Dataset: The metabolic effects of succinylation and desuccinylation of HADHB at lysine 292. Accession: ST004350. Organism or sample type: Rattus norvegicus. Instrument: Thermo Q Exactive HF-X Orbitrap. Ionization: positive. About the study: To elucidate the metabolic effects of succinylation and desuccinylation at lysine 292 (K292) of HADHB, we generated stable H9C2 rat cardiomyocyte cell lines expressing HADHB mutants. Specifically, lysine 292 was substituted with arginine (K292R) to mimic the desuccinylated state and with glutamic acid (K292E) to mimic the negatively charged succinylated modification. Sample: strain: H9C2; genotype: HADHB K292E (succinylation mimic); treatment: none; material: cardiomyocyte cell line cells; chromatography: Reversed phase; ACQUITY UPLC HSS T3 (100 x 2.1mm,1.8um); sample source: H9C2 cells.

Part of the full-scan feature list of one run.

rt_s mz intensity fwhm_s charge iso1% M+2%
50 282.909 7.6e6 7 - - -
50 260.929 6.0e6 4 - - -
50 202.970 5.1e6 5 - - -
50 217.007 5.0e6 4 - - -
50 299.009 4.3e6 4 - - -
50 538.740 3.6e6 4 - - -
50 560.785 3.0e6 3 - - -
50 362.849 3.0e6 5 - - -
50 326.874 2.7e6 3 - - -
50 245.957 2.7e6 4 - - -
50 594.696 2.5e6 6 - - -
50 306.889 2.2e6 4 - - -
50 500.833 2.0e6 4 - - -
50 368.835 1.9e6 4 - - -
50 376.846 1.6e6 4 - - -
51 224.952 5.2e6 7 - - -
51 274.964 5.1e6 4 - - -
51 310.875 3.8e6 6 - - -
51 308.878 3.5e6 6 - - -
51 252.917 2.8e6 4 - - -
51 150.977 2.4e6 4 - - -
51 332.924 2.1e6 4 - - -
51 424.787 1.9e6 8 - - -
51 246.868 1.9e6 6 - - -
51 426.793 1.7e6 4 - - -
51 718.573 1.5e6 6 - - -
51 144.952 1.4e6 6 - - -
51 320.884 1.1e6 3 - - -
51 192.961 5.5e6 6 - - -
51 482.744 4.0e6 13 - - -
51 250.920 3.3e6 6 - - -
51 510.701 2.4e6 5 - - -
51 364.828 2.4e6 9 - - -
51 334.903 1.9e6 4 - - -
51 380.822 1.7e6 9 - - -
51 176.030 1.1e6 4 - - -
52 158.165 6.0e6 7 - - -
52 89.108 5.0e6 10 - - -
52 714.575 2.6e6 9 - - -
52 600.662 2.5e6 7 - - -
52 484.748 1.9e6 7 - - -
52 194.959 1.6e6 4 - - -
52 309.204 1.4e6 7 - - -
52 181.083 1.4e6 7 - - -
52 157.084 1.2e6 10 - - -
52 362.786 1.1e6 5 - - -
53 688.561 5.4e6 4 - - -
53 512.681 5.4e6 5 - - -
53 518.721 3.9e6 7 - - -
53 350.987 3.4e6 14 - - -
53 520.720 2.5e6 6 - - -
53 470.696 2.1e6 4 - - -
53 574.681 1.7e6 10 - - -
53 80.945 1.7e6 6 - - -
53 358.820 1.4e6 6 - - -
53 416.779 1.1e6 4 - - -
54 648.564 2.6e6 5 - - -
54 544.620 2.5e6 4 - - -
54 566.582 2.5e6 5 - - -
54 550.653 2.2e6 12 - - -
54 313.235 2.0e6 24 - - -
54 596.662 1.9e6 9 - - -
54 276.788 1.3e6 4 - - -
54 171.099 1.2e6 8 - - -
54 352.984 1.1e6 9 - - -
54 546.613 6.8e6 6 - - -
54 608.564 5.4e6 4 - - -
54 444.673 2.9e6 4 - - -
54 610.559 2.6e6 4 - - -
54 562.586 2.5e6 4 - - -
54 624.536 2.3e6 4 - - -
54 784.432 2.2e6 4 - - -
54 438.733 1.9e6 7 - - -
54 844.437 1.9e6 4 - - -
54 668.517 1.6e6 4 - - -
55 201.089 2.8e6 16 - - -
55 541.124 2.3e6 13 - - -
55 138.074 1.9e6 5 - - -
55 191.105 1.6e6 8 - - -
55 374.038 1.4e6 3 - - -
55 229.941 1.2e6 4 - - -
55 341.947 1.2e6 3 - - -
56 154.991 7.7e6 3 - - -
56 89.507 6.4e6 3 - - -
56 343.144 6.0e6 4 - - -
56 123.041 5.7e6 4 - - -
56 156.077 5.5e6 5 - - -
56 264.014 4.8e6 5 - - -
56 330.074 4.4e6 4 - - -
56 90.527 4.3e6 3 - - -
56 155.974 3.7e6 3 - - -
56 168.147 3.5e6 6 - - -
56 95.044 3.4e6 6 - - -
56 162.113 3.4e6 5 - - -
56 164.008 3.3e6 13 - - -
56 181.028 3.3e6 6 - - -
56 94.546 3.1e6 5 - - -
56 81.521 2.9e6 5 - - -
56 228.129 2.7e6 13 - - -
56 142.048 2.1e6 5 - - -
